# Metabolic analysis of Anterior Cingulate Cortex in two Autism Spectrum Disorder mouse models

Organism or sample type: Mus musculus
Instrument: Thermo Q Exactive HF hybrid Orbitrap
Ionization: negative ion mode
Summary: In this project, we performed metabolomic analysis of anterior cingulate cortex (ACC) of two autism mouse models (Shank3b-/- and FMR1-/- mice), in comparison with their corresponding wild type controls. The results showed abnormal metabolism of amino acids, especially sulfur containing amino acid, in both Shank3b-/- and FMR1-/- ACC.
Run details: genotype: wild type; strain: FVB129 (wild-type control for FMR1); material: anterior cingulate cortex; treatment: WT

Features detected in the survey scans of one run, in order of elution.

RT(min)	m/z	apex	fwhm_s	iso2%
14.89	375.2736	8.0e5	6	-
14.89	768.3957	4.5e5	4	-
14.90	566.3472	8.9e5	5	-
14.90	629.4129	7.4e5	5	-
14.90	583.4718	6.3e5	4	-
14.90	388.2543	5.6e5	6	-
14.90	884.4936	4.6e5	8	-
14.90	561.4905	3.4e5	4	-
14.90	628.4145	1.1e6	6	-
14.90	585.5108	8.8e5	6	-
14.90	883.6249	7.7e5	4	-
14.90	254.5613	4.5e5	6	-
14.90	179.1081	2.9e5	17	-
14.91	411.2738	7.5e5	4	-
14.91	916.9740	7.2e5	19	-
14.91	258.1108	5.9e5	3	-
14.91	1062.8118	5.3e5	6	-
14.91	652.2939	3.8e5	4	-
14.92	433.1923	9.4e5	5	-
14.92	627.4150	8.9e5	5	-
14.92	823.6342	7.5e5	4	-
14.92	826.5982	6.9e5	4	-
14.92	394.2333	5.7e5	18	-
14.92	389.2506	5.2e5	8	-
14.92	271.2282	4.9e5	12	-
14.93	594.4513	9.5e5	5	-
14.93	355.1592	8.5e5	6	-
14.93	882.6258	8.2e5	5	-
14.93	542.4664	6.9e5	6	-
14.93	727.4508	6.1e5	4	-
14.93	1012.7953	6.1e5	5	-
14.93	635.4561	6.0e5	5	-
14.93	909.5491	5.8e5	3	-
14.93	351.2210	5.6e5	5	-
14.93	105.0174	3.4e5	6	-
14.93	145.0915	2.9e5	4	-
14.94	580.5325	1.1e6	3	-
14.94	596.3582	7.0e5	5	-
14.94	605.4642	5.1e5	5	-
14.94	190.0752	3.5e5	6	-
14.94	384.3124	1.1e6	4	-
14.94	928.4842	4.2e5	7	-
14.94	165.0413	3.5e5	3	-
14.95	324.2917	6.5e5	4	-
14.95	392.2350	4.6e5	4	-
14.95	704.4155	4.3e5	12	-
14.95	634.3734	4.2e5	18	-
14.95	562.3163	3.7e5	4	-
14.95	586.5147	3.5e5	6	-
14.95	888.6250	2.3e5	5	-
14.96	293.2495	8.8e5	5	-
14.96	682.3587	8.0e5	6	-
14.96	630.3787	5.6e5	5	-
14.96	930.4995	5.0e5	14	-
14.96	417.2418	4.7e5	3	-
14.96	473.1527	3.9e5	20	-
14.96	578.3473	3.8e5	5	-
14.96	810.5308	3.0e5	5	-
14.96	502.2949	2.8e5	3	-
14.97	131.9447	2.9e5	40	-
14.97	204.0306	2.7e5	4	-
14.97	536.2379	1.8e5	3	-
14.99	802.5985	7.0e5	7	-
14.99	264.0345	5.2e5	17	-
14.99	401.3079	4.2e5	4	-
14.99	722.3905	3.8e5	3	-
14.99	740.4734	2.9e5	3	-
15.00	611.5267	1.1e6	6	-
15.00	435.1340	8.3e5	6	-
15.00	443.2812	7.5e5	4	-
15.00	442.2841	6.3e5	4	-
15.00	307.0432	6.2e5	9	-
15.00	194.0307	5.5e5	6	-
15.00	340.2874	5.3e5	4	-
15.00	444.2818	5.0e5	4	-
15.00	195.0272	4.4e5	7	-
15.00	200.8594	4.2e5	7	-
15.00	136.8920	3.8e5	5	-
15.00	151.0201	3.7e5	19	-
15.00	445.2763	3.7e5	5	-
15.00	325.2754	3.6e5	4	-
15.00	197.0228	3.4e5	8	-
15.00	115.8982	2.7e5	20	-
15.02	306.0463	1.1e6	7	-
15.02	153.0159	1.0e6	5	-
15.02	158.9393	8.6e5	7	-
15.02	305.0493	8.1e5	7	-
15.02	260.0462	7.7e5	8	-
15.02	174.9515	7.2e5	6	-
15.02	901.6816	6.3e5	5	-
15.02	231.0505	6.2e5	5	-
15.02	205.0872	6.2e5	25	-
15.02	531.2312	6.2e5	10	-
15.02	459.2738	6.1e5	5	-
15.02	133.0096	6.0e5	6	-
15.02	276.0543	5.9e5	7	-
15.02	243.9583	5.1e5	7	-
15.02	191.0715	4.8e5	16	-
15.02	176.0203	4.7e5	8	-
15.02	457.2794	4.6e5	4	-
15.02	208.0467	4.6e5	5	-
15.02	132.0133	4.3e5	7	-
15.02	222.0232	4.1e5	8	-
15.02	174.0244	3.3e5	8	-
15.04	232.0474	1.0e6	6	-
15.04	216.0388	9.4e5	6	-
15.04	279.6012	9.3e5	7	-
15.04	282.9106	8.9e5	7	-
15.04	233.0431	8.5e5	5	-
15.04	342.2708	8.1e5	6	-
15.04	903.6823	7.7e5	5	-
15.04	152.0196	7.5e5	6	-
15.04	413.2709	6.9e5	8	-
15.04	458.2767	6.9e5	5	-
15.04	391.2530	6.2e5	6	-
15.04	234.0429	5.3e5	7	-
15.04	177.0167	5.2e5	9	-
15.04	637.5426	4.3e5	6	-
15.04	223.0191	3.9e5	6	-
15.04	209.0429	3.4e5	6	-
15.04	165.0360	3.2e5	7	-
15.04	150.0237	2.9e5	9	-
15.04	1173.7062	2.7e5	5	-
15.05	675.4889	9.7e5	5	-
15.05	902.6821	7.8e5	6	-
15.05	753.4663	7.4e5	4	-
15.05	680.4461	4.8e5	6	-
15.05	631.4813	4.5e5	5	-
15.05	878.4995	4.1e5	16	-
15.05	235.0386	3.9e5	7	-
15.05	115.9434	3.2e5	27	-
15.05	114.9344	3.0e5	27	-
15.05	725.5340	2.4e5	9	-
15.06	401.2895	7.2e5	6	-
15.06	774.5453	5.3e5	13	-
15.06	679.4463	4.4e5	6	-
15.06	532.2329	4.1e5	7	-
15.06	568.3622	3.2e5	5	-
15.06	144.0332	2.9e5	9	-
15.07	302.2885	9.3e5	3	-
15.07	856.5112	6.3e5	23	-
15.07	914.5054	4.6e5	18	-
15.07	265.0300	4.2e5	9	-
15.07	664.3484	3.8e5	12	-
15.07	485.2251	3.4e5	11	-
15.07	613.5214	7.8e5	3	-
15.07	568.4821	6.5e5	2	-
15.07	635.5038	6.5e5	4	-
15.07	724.5297	4.9e5	12	-
15.07	757.3340	4.1e5	11	-
15.07	785.4094	3.2e5	7	-
15.08	818.5927	4.9e5	18	-
15.08	667.4826	3.6e5	4	-
15.08	241.2178	3.2e5	36	-
15.08	101.9341	2.7e5	10	-
15.10	917.4788	7.5e5	29	-
15.10	436.2930	6.7e5	3	-
15.10	916.4734	6.0e5	30	-
15.10	794.5725	3.7e5	11	-
15.10	346.2475	3.7e5	14	-
15.10	528.3108	2.3e5	6	-
15.10	697.2668	2.0e5	5	-
15.11	409.2456	9.3e5	7	-
15.11	594.3427	7.9e5	5	-
15.11	390.2689	7.0e5	5	-
15.11	866.5938	4.4e5	16	-
15.11	389.2523	2.6e5	13	-
15.11	868.4989	2.0e5	25	-
15.11	920.5510	1.4e5	4	-
15.13	652.3849	5.4e5	8	-
15.13	912.4904	2.4e5	17	-
15.13	249.1865	2.3e5	98	-
15.13	622.3735	2.2e5	6	-
15.13	692.3788	1.7e5	4	-
15.13	846.6242	1.6e5	13	-
15.13	257.2399	1.4e5	17	-
15.13	751.5398	1.3e5	5	-
15.14	610.3747	5.6e5	9	-
15.14	546.2834	3.0e5	6	-
15.14	299.2595	2.7e5	13	-
15.14	646.3742	1.8e5	12	-
15.14	423.2614	1.7e5	25	-
15.14	723.3743	1.6e5	5	-
15.14	848.4578	1.2e5	4	-
15.14	238.9694	1.1e5	16	-
15.16	159.9396	9.3e5	17	-
15.16	506.3263	7.0e5	6	-
15.16	511.3054	6.7e5	7	-
15.16	641.2406	4.9e5	8	-
15.16	204.9427	4.8e5	29	-
15.16	676.3844	4.1e5	8	-
15.16	418.2473	3.0e5	13	-
15.16	725.3899	2.8e5	6	-
15.16	244.9548	2.6e5	20	-
15.16	640.2426	2.5e5	7	-
15.16	319.2646	2.2e5	4	-
15.16	462.2549	2.0e5	14	-
15.16	521.2895	1.7e5	5	-
15.16	333.2266	1.7e5	11	-
15.16	562.3138	1.5e5	4	-
15.16	131.0757	1.5e5	5	-
15.16	143.9255	1.2e5	50	-
15.18	682.3947	2.6e5	7	-
15.18	867.5977	2.4e5	20	-
15.18	602.3485	2.1e5	8	-
15.18	433.3332	1.8e5	4	-
15.18	152.9963	1.7e5	14	-
15.18	852.5041	1.4e5	25	-
15.18	744.4483	1.1e5	7	-
15.19	747.5209	9.6e5	22	-
15.19	736.4069	7.4e5	8	-
15.19	680.4160	6.4e5	5	-
15.19	161.9360	4.2e5	27	-
15.19	666.4000	3.9e5	8	-
15.19	377.2324	3.2e5	16	-
15.19	606.3430	3.2e5	6	-
15.19	650.3328	3.0e5	8	-
15.19	904.5585	2.7e5	11	-
15.19	638.3683	2.6e5	9	-
15.19	953.4747	2.3e5	15	-
15.19	682.3591	2.2e5	6	-
15.19	1091.4894	2.1e5	17	-
15.19	378.2324	1.6e5	10	-
15.19	844.6039	1.6e5	36	-
15.19	218.9585	1.5e5	52	-
15.19	748.4429	1.4e5	6	-
15.19	965.5261	1.4e5	13	-
15.19	690.3997	1.2e5	11	-
15.19	858.5183	1.0e5	12	-
15.21	636.3535	8.3e5	14	-
15.21	488.2509	7.3e5	13	-
15.21	592.3636	6.0e5	6	-
15.21	489.2475	5.6e5	13	-
15.21	216.8542	5.1e5	19	-
15.21	421.2394	3.9e5	13	29
15.21	671.4547	3.7e5	10	-
15.21	620.3945	3.5e5	6	-
15.21	419.2442	3.3e5	14	-
15.21	374.2397	2.8e5	13	-
15.21	287.2224	2.8e5	13	-
15.21	430.1586	2.7e5	13	-
15.21	754.4542	2.7e5	5	-
15.21	203.9464	2.5e5	25	-
15.21	616.3636	2.2e5	7	-
15.21	230.9392	2.1e5	17	-
15.21	208.6329	1.9e5	17	-
15.21	459.2555	1.8e5	13	-
15.21	560.3363	1.8e5	13	-
15.21	435.1340	1.7e5	14	-
15.21	533.2552	1.5e5	9	-
15.21	413.2900	1.5e5	5	-
15.21	669.4604	1.5e5	10	-
15.21	458.2596	1.5e5	12	-
15.21	442.2511	1.4e5	11	-
15.21	208.9220	1.3e5	15	-
15.21	403.2676	1.2e5	11	-
15.21	644.4600	1.1e5	10	-
15.21	119.9247	1.1e5	9	-
15.21	445.1714	1.1e5	10	-
15.21	173.9552	1.0e5	17	-
15.21	308.0413	9.7e4	9	-
15.22	634.3379	8.4e5	8	-
15.22	606.3791	5.7e5	8	-
15.22	760.5169	5.3e5	21	-
15.22	487.2544	4.6e5	13	-
15.22	670.4575	3.4e5	10	-
15.22	950.4719	3.2e5	17	-
15.22	463.2524	2.4e5	14	-
15.22	660.3537	2.3e5	8	-
15.22	768.4695	1.6e5	4	-
15.22	229.9428	1.6e5	14	-
15.22	304.0530	1.5e5	15	-
15.22	242.1767	1.5e5	8	-
15.22	531.2614	1.4e5	10	-
15.22	689.4651	1.0e5	6	-
15.22	834.9640	1.0e5	8	-
15.24	445.2403	1.1e6	13	20
15.24	546.3212	8.8e5	12	-
15.24	951.4709	8.6e5	17	-
15.24	431.1549	5.6e5	14	-
15.24	620.3583	4.3e5	10	-
15.24	692.4163	3.8e5	10	-
15.24	433.2593	2.7e5	16	-
15.24	464.2506	2.3e5	13	-
15.24	934.4573	1.9e5	18	-
15.24	1091.9896	1.9e5	17	-
15.24	532.2580	1.9e5	12	-
15.24	465.3074	1.7e5	14	-
15.24	486.2582	1.7e5	12	-
15.24	288.0352	1.1e5	12	-
15.24	478.2663	9.7e4	5	-
15.25	387.1478	5.7e5	12	-
15.25	375.2363	3.7e5	14	-
15.25	420.2432	3.2e5	14	-
15.25	141.9290	2.7e5	24	-
15.25	301.2380	1.9e5	13	-
15.25	379.2280	1.8e5	10	-
15.25	465.2466	1.8e5	12	-
15.25	221.3880	1.1e5	15	-
15.25	870.6240	1.1e5	9	-
15.27	497.3165	1.0e6	6	-
15.27	239.2385	3.6e5	5	-
15.27	373.2965	2.9e5	5	-
15.27	578.3478	2.6e5	15	-
15.27	165.0413	1.9e5	7	-
15.27	810.4936	1.8e5	17	-
15.27	648.3896	1.8e5	14	-
15.27	634.3739	1.7e5	27	-
15.27	900.5259	1.6e5	29	-
15.27	1063.0290	1.4e5	10	-
15.27	550.3159	1.3e5	4	-
15.27	325.2756	1.2e5	7	-
15.27	461.2578	1.2e5	10	-
15.27	930.5720	1.1e5	9	-
15.27	252.9290	9.8e4	12	-
15.29	407.3540	8.6e5	8	-
15.29	706.4304	1.4e5	8	-
15.29	694.4302	1.1e5	7	-
15.29	935.4597	1.1e5	14	-
15.30	508.3418	9.0e5	7	-
15.30	598.3741	8.2e5	6	-
15.30	541.3429	5.0e5	7	-
15.30	674.3691	4.6e5	9	-
15.30	568.3629	4.3e5	6	-
15.30	630.3783	4.0e5	6	-
15.30	590.3477	3.2e5	8	-
15.30	804.5780	2.6e5	15	-
15.30	632.3939	2.0e5	6	-
15.30	662.4050	1.8e5	10	-
15.30	558.3356	1.6e5	5	-
15.30	708.4473	1.6e5	5	-
15.30	145.5952	1.6e5	5	-
15.30	594.3786	1.1e5	14	-
15.32	744.5571	3.4e5	16	-
15.32	326.3069	2.1e5	4	-
15.32	678.3996	1.9e5	12	-
15.32	463.2842	1.7e5	5	-
15.32	718.4319	1.1e5	9	-
15.32	535.3522	1.1e5	9	-
15.33	585.3665	2.7e5	6	-
15.33	629.3956	1.8e5	5	-
15.33	763.4062	1.2e5	6	-
15.33	297.2806	1.2e5	5	-
15.33	267.0143	1.1e5	12	-
15.33	257.1762	9.7e4	7	-
15.35	564.3320	3.5e5	7	-
15.35	349.2422	2.5e5	5	-
15.35	872.5419	2.0e5	11	-
15.35	716.4156	1.6e5	7	-
15.35	805.5807	1.4e5	9	-
15.35	686.3705	1.2e5	6	-
15.37	367.3588	3.0e5	15	-
15.37	873.5446	1.8e5	11	-
15.37	541.3689	1.8e5	4	-
15.37	768.5477	1.7e5	6	-
15.37	790.9433	1.6e5	8	-
15.37	185.1550	1.1e5	8	-
15.37	604.4310	1.0e5	5	-
15.37	814.5252	1.0e5	4	-
15.38	564.5374	7.1e5	9	-
15.38	383.2977	2.3e5	7	-
15.38	806.6292	1.9e5	8	-
15.38	696.4894	1.3e5	9	-
15.38	984.5474	1.1e5	12	-
15.40	890.4666	7.9e5	8	23
15.40	136.8921	4.4e5	58	-
15.40	776.4376	2.6e5	8	-
15.40	530.3264	2.4e5	16	-
15.40	451.2551	2.4e5	11	-
15.40	853.5951	1.9e5	11	-
15.40	790.1481	1.8e5	8	-
15.40	322.1954	1.7e5	25	-
15.40	644.3940	1.6e5	5	-
15.40	197.8865	1.5e5	9	-
15.41	608.3951	6.4e5	6	26
15.41	197.6354	3.2e5	10	-
15.41	848.8087	2.8e5	6	-
15.41	828.5036	2.2e5	7	-
15.41	896.4944	2.1e5	24	-
15.41	383.2101	1.9e5	27	-
15.41	281.8333	1.8e5	7	-
15.41	604.3635	1.8e5	19	-
15.41	732.4470	1.6e5	9	-
15.41	600.5142	1.4e5	7	-
15.41	459.2952	1.3e5	9	-
15.41	118.9272	1.3e5	47	-
15.41	110.9761	1.0e5	86	-
15.43	383.1900	5.5e5	9	-
15.43	571.4951	5.1e5	7	-
15.43	281.8242	4.8e5	7	-
15.43	284.7153	4.5e5	7	-
15.43	393.2686	3.4e5	9	-
15.43	745.3711	3.1e5	91	-
15.43	461.2242	2.9e5	7	-
15.43	387.2963	2.8e5	7	-
15.43	622.3738	2.3e5	14	-
15.43	417.2814	2.1e5	6	-
15.43	723.4193	1.9e5	12	-
15.43	105.0176	1.9e5	5	-
15.43	854.5942	1.8e5	13	-
